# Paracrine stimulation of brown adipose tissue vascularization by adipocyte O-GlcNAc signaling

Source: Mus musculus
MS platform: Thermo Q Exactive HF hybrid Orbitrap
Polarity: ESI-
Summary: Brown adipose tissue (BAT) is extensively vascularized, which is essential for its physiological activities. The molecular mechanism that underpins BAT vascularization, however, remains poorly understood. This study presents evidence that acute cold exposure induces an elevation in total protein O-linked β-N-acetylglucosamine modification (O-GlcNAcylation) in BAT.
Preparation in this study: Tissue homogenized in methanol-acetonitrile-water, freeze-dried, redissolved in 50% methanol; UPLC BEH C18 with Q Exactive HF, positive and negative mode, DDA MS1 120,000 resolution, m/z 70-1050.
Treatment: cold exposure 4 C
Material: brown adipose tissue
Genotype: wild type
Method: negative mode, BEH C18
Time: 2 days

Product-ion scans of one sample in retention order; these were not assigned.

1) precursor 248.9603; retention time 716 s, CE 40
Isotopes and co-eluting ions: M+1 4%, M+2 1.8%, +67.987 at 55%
(106.102, 5);(112.986, 100);(120.087, 6);(158.183, 6);(205.160, 6)

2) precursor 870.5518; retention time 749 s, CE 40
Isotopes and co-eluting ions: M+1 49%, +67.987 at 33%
(112.986, 100)

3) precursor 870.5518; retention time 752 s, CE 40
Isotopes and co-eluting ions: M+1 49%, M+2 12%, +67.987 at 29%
(112.986, 100)

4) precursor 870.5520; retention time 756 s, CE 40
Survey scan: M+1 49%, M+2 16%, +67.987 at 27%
(112.986, 100);(302.979, 2)

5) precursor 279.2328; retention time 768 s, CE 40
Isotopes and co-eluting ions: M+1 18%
(279.233, 100)

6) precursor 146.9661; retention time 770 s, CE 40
(61.065, 3);(61.988, 100);(131.905, 3)

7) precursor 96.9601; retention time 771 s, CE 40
(78.959, 3);(79.957, 6);(96.960, 100)

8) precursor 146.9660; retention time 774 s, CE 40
(57.982, 3);(61.988, 100);(85.030, 4);(123.101, 4)

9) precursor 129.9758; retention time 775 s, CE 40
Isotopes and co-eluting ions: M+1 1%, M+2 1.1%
(61.988, 100);(69.982, 4);(88.041, 4);(89.081, 4)

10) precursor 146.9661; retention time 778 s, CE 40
(61.988, 100);(73.022, 2)

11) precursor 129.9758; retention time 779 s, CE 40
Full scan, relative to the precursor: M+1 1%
(61.988, 100);(76.888, 6);(84.089, 5)

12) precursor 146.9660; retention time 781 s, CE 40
(61.988, 100)

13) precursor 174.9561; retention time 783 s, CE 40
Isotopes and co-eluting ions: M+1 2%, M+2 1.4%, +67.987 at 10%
(113.863, 3);(118.966, 51);(119.117, 4);(146.961, 100);(174.955, 4)

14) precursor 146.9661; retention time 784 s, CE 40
(58.811, 2);(61.083, 2);(61.988, 100);(64.184, 3);(64.795, 2);(97.099, 2);(98.755, 2);(114.284, 3)

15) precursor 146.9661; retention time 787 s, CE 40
(53.076, 3);(61.988, 100);(80.877, 2);(118.966, 3)

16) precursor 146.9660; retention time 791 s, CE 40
(50.731, 4);(52.731, 4);(52.747, 4);(61.922, 3);(61.988, 100);(65.433, 4);(68.058, 4);(69.680, 4);(75.161, 4);(88.350, 3);(90.740, 4);(122.529, 4);(136.250, 4)

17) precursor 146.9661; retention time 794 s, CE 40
(61.988, 100);(62.935, 4);(78.939, 4);(84.923, 4)

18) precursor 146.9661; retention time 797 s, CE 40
(50.023, 4);(56.973, 4);(61.988, 100);(89.087, 5);(104.061, 5);(117.130, 5);(127.991, 5)

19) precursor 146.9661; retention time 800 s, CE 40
(58.604, 4);(61.362, 4);(61.874, 4);(61.988, 100);(68.267, 4);(74.723, 4);(93.673, 4);(99.184, 5);(128.897, 4);(131.043, 4)

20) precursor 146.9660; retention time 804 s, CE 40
(52.708, 4);(52.960, 4);(61.988, 100);(125.634, 4);(129.788, 5)

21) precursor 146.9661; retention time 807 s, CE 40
(61.988, 100);(79.085, 4);(80.175, 5);(108.486, 5);(114.291, 5)

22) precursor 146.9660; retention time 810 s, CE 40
(52.621, 4);(61.988, 100);(67.833, 4);(78.097, 4);(82.812, 4);(83.572, 5);(87.599, 5);(104.552, 4);(111.659, 5);(117.578, 4);(144.973, 6);(145.225, 5)

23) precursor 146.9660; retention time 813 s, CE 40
(51.453, 5);(51.869, 4);(58.501, 5);(61.988, 100);(62.034, 4);(73.213, 5);(75.654, 4);(77.240, 4);(97.754, 5);(113.158, 5);(122.800, 4);(123.947, 6)

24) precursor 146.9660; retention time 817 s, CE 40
(61.988, 100);(65.418, 4);(70.886, 4);(76.368, 4);(85.447, 4);(100.586, 4);(118.321, 4);(143.434, 4);(144.782, 4)

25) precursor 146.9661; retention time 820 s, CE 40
(50.006, 4);(50.606, 4);(55.455, 5);(57.586, 4);(61.988, 100);(77.429, 5);(89.462, 5);(89.659, 4);(118.966, 7)

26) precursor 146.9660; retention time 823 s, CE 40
(50.065, 4);(61.988, 100);(102.953, 5);(110.090, 4);(129.951, 4);(133.118, 4)

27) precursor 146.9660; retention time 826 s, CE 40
(50.939, 4);(61.988, 100);(84.034, 5);(118.966, 5)

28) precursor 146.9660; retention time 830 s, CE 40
(61.988, 100);(88.943, 5);(90.124, 4);(120.127, 5)

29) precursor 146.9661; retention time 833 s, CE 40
(52.302, 4);(60.424, 4);(61.988, 100);(64.542, 4);(73.896, 5);(98.444, 4);(98.488, 4);(103.210, 4);(112.382, 4);(118.967, 5)

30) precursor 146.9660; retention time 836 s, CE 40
(59.005, 5);(61.988, 100);(62.889, 5);(73.082, 4);(81.051, 5);(94.033, 4);(142.108, 4)

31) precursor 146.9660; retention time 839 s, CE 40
(61.988, 100);(76.976, 5);(94.939, 4);(106.087, 4);(118.966, 5);(141.891, 4)

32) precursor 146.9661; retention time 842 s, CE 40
(58.007, 4);(61.988, 100);(72.985, 4);(120.010, 5)

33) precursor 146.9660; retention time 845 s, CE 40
(61.988, 100);(68.971, 4);(90.956, 4);(110.057, 4);(118.966, 6);(144.992, 3)

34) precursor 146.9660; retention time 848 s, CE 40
(50.152, 4);(54.366, 4);(61.988, 100);(65.742, 3);(71.641, 3);(73.295, 4);(76.443, 3);(126.990, 4);(134.076, 4)

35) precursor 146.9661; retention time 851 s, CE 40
(61.988, 100);(77.996, 5);(78.981, 4);(92.120, 4);(118.966, 4)

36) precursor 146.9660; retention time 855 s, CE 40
(56.532, 4);(60.651, 4);(61.988, 100);(80.399, 4);(89.262, 4);(94.555, 5);(118.966, 6);(120.062, 4);(123.483, 5);(139.602, 4)

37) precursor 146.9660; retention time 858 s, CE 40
(51.080, 4);(52.986, 4);(61.988, 100);(62.050, 5);(118.966, 5)

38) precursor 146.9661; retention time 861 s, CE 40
(52.206, 5);(61.988, 100);(62.474, 5);(75.752, 4);(109.859, 4);(114.208, 5)

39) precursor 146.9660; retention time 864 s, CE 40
(61.988, 100);(89.867, 5);(91.082, 4);(103.950, 5);(118.966, 5);(142.860, 5)

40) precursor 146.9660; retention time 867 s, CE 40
(61.988, 100);(62.051, 4);(108.952, 4);(118.957, 5);(118.966, 7);(123.021, 4)

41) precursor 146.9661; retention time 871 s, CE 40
(61.988, 100);(72.106, 5);(104.993, 4);(118.966, 5);(133.960, 5)

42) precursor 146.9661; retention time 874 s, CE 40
(61.893, 3);(61.988, 100);(63.095, 4);(63.927, 4);(88.029, 4);(122.932, 4)

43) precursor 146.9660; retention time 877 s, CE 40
(51.501, 4);(52.655, 4);(53.097, 4);(58.790, 5);(60.785, 4);(61.988, 100);(65.084, 4);(73.406, 5);(84.726, 5);(124.056, 5);(125.378, 5);(141.204, 4)

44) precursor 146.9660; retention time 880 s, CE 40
(61.988, 100);(64.895, 4);(64.949, 4);(88.922, 4);(95.994, 4);(118.966, 4);(145.101, 4)

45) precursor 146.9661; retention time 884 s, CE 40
(52.910, 3);(55.043, 3);(61.988, 100);(129.035, 4)

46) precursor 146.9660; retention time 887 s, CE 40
(61.988, 100);(102.950, 4);(118.966, 5);(138.879, 4);(142.113, 4)

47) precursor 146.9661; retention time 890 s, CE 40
(52.602, 4);(56.869, 3);(57.094, 4);(61.300, 4);(61.988, 100);(67.188, 3);(70.359, 4);(76.020, 4);(86.731, 5);(92.622, 4);(94.165, 4);(94.290, 3)

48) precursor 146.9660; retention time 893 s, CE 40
(58.560, 4);(61.257, 4);(61.988, 100);(64.744, 4);(65.627, 4);(73.151, 3);(73.274, 4);(88.340, 3);(90.610, 3);(91.619, 4);(98.431, 4);(106.841, 4);(118.966, 5);(121.588, 4)

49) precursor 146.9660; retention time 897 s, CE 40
(52.376, 4);(58.805, 4);(61.988, 100);(68.517, 5);(68.722, 4);(72.674, 4);(72.821, 5);(75.466, 4);(92.566, 4);(103.594, 5);(113.646, 4);(117.066, 4);(128.858, 4);(142.544, 4)

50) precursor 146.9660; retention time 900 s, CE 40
(52.300, 3);(58.709, 4);(61.988, 100);(64.657, 3);(86.313, 4);(86.566, 4);(111.242, 5);(129.330, 4);(130.513, 4);(135.930, 4);(139.754, 4)
